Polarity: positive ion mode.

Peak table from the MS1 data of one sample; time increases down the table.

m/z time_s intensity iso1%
173.947 1080 1.2e1 -
453.764 1081 1.8e1 -
491.722 1081 1.1e1 -
241.385 1081 1.1e1 -
581.671 1081 8.1e0 -
415.745 1081 2.3e1 -
103.956 1081 1.3e1 -
386.837 1082 4.1e1 -
156.970 1082 3.6e1 -
133.971 1082 2.3e1 -
306.854 1082 2.0e1 -
169.979 1082 3.2e1 -
185.963 1083 2.9e1 -
144.933 1083 2.1e1 -
532.668 1083 1.4e1 -
355.827 1083 7.5e0 -
159.964 1083 6.5e1 -
311.847 1083 1.7e1 -
275.885 1084 3.3e1 -
155.991 1084 1.5e1 -
562.652 1084 1.4e1 -
414.740 1084 5.4e1 -
309.834 1084 1.4e1 -
145.935 1085 3.9e1 -
363.784 1085 2.5e1 -
144.937 1085 1.9e1 -
165.446 1086 5.3e1 -
129.954 1086 1.1e1 -
236.943 1086 2.1e1 -
187.953 1086 1.7e1 -
156.965 1087 2.5e1 -
146.976 1087 2.0e1 -
174.445 1087 9.1e0 -
191.920 1087 8.1e0 -
293.841 1087 6.1e1 -
111.969 1088 6.3e1 -
115.966 1088 4.1e1 -
453.768 1088 1.5e1 -
112.014 1088 1.7e1 -
172.953 1088 9.1e0 -
224.899 1088 8.7e0 -
408.787 1089 3.1e1 -
531.690 1089 1.1e1 -
334.869 1090 5.1e1 -
153.949 1090 1.6e1 -
101.965 1090 7.1e0 -
112.954 1091 3.5e1 -
398.751 1091 1.2e1 -
165.444 1091 3.2e1 -
259.885 1091 2.6e1 -
336.863 1091 1.0e1 -
244.864 1092 1.6e1 -
414.735 1092 3.9e1 32
276.894 1092 1.9e1 -
143.960 1093 3.8e1 -
108.957 1094 7.1e0 -
156.960 1095 9.1e0 -
310.845 1095 3.3e1 -
126.964 1096 1.6e1 -
138.976 1096 1.2e1 -
149.955 1096 2.1e1 -
490.726 1098 9.1e0 -
144.990 1098 8.3e0 -
139.965 1099 5.1e1 -
145.930 1099 5.3e1 -
149.951 1100 1.6e1 -
101.966 1100 1.1e1 -
142.961 1101 4.4e1 -
246.859 1101 4.3e1 -
241.885 1102 1.8e1 -
244.868 1102 1.1e1 -
264.863 1102 9.1e0 -
100.931 1102 1.4e1 -
139.962 1103 3.6e1 -
263.866 1103 3.0e1 -
107.952 1103 9.7e0 -
159.969 1103 4.0e1 20
131.925 1103 1.3e1 -
135.940 1103 1.1e1 -
163.937 1103 1.1e1 -
336.837 1103 8.3e0 -
118.942 1104 2.3e1 -
115.969 1104 1.6e1 -
145.924 1105 3.5e1 -
193.920 1105 4.9e1 -
414.739 1106 2.1e1 -
143.957 1106 4.2e1 -
184.983 1107 1.1e1 -
146.932 1108 1.5e1 -
126.973 1108 7.4e0 -
241.882 1109 1.3e1 -
235.873 1109 1.0e1 -
159.967 1109 3.1e1 -
107.953 1110 9.1e0 -
263.864 1110 2.5e1 -
258.885 1111 5.0e1 -
193.920 1111 3.7e1 -
111.972 1111 1.7e1 -
125.970 1111 9.6e0 -
130.965 1112 6.1e1 -
118.943 1112 3.5e1 -
146.936 1112 1.6e1 -
414.745 1112 1.5e1 -
338.841 1113 2.6e1 -
159.963 1113 2.4e1 -
140.958 1113 1.1e1 -
131.928 1113 8.1e0 -
193.918 1114 3.4e1 -
241.887 1114 1.5e1 -
258.881 1115 5.0e1 21
139.962 1115 3.5e1 -
100.932 1115 1.5e1 -
112.955 1115 1.3e1 -
118.945 1118 3.8e1 -
135.945 1119 3.2e1 -
246.864 1119 2.9e1 -
262.863 1119 1.6e1 -
217.854 1119 9.1e0 -
156.963 1119 9.1e0 -
241.880 1120 9.1e0 -
145.929 1121 4.6e1 -
130.968 1122 4.6e1 -
118.940 1122 4.9e1 -
145.932 1123 4.0e1 -
107.952 1123 1.7e1 -
303.876 1124 1.0e1 -
118.942 1124 4.3e1 -
114.964 1125 1.7e1 -
163.940 1125 1.2e1 -
195.913 1127 1.0e1 -
115.971 1127 8.3e0 -
145.928 1128 3.6e1 -
139.964 1129 2.7e1 -
100.931 1129 1.6e1 -
143.958 1130 4.1e1 -
117.933 1130 3.3e1 -
159.965 1131 2.3e1 -
100.934 1131 1.5e1 -
146.937 1131 1.5e1 -
154.963 1131 1.4e1 -
195.911 1131 9.1e0 -
234.938 1132 8.1e0 -
130.965 1132 4.5e1 -
193.916 1133 1.5e1 -
236.947 1133 1.0e1 -
186.953 1134 3.3e1 -
139.959 1134 2.1e1 -
281.059 1135 8.1e0 -
146.931 1136 1.1e1 -
182.965 1136 1.1e1 -
117.935 1137 4.0e1 -
142.959 1137 2.5e1 -
114.968 1138 1.6e1 -
139.963 1138 2.1e1 -
259.883 1139 1.1e1 -
258.881 1140 2.6e1 -
107.953 1140 1.7e1 -
146.933 1140 1.4e1 -
139.026 1140 7.1e0 -
135.945 1140 2.9e1 -
246.857 1141 9.1e0 -
241.888 1141 8.5e0 -
414.733 1141 8.1e0 -
186.956 1142 2.6e1 -
128.950 1143 4.4e1 -
184.982 1143 9.1e0 -
106.993 1143 7.1e0 -
241.890 1145 1.1e1 -
101.964 1145 8.0e0 -
117.932 1147 3.9e1 -
195.910 1147 1.0e1 -
114.968 1149 1.3e1 -
107.946 1149 1.3e1 -
142.959 1149 1.4e1 -
159.965 1149 1.2e1 -
118.941 1150 4.2e1 -
258.886 1150 1.9e1 -
262.852 1150 1.0e1 -
156.962 1150 7.1e0 -
140.998 1151 7.6e0 -
114.957 1152 1.1e1 -
159.960 1154 1.6e1 -
145.931 1154 4.2e1 -
258.878 1154 1.9e1 -
184.979 1154 8.0e0 -
163.936 1155 1.5e1 -
139.965 1155 1.5e1 -
107.955 1155 1.5e1 -
142.960 1156 1.5e1 -
186.960 1156 2.9e1 -
263.865 1157 1.2e1 -
112.955 1157 7.1e0 -
135.944 1157 3.2e1 -
241.879 1161 9.1e0 -
145.928 1161 4.3e1 -
135.941 1161 2.0e1 -
107.949 1161 1.7e1 -
130.966 1162 3.6e1 -
118.943 1162 3.3e1 -
139.959 1168 1.5e1 -
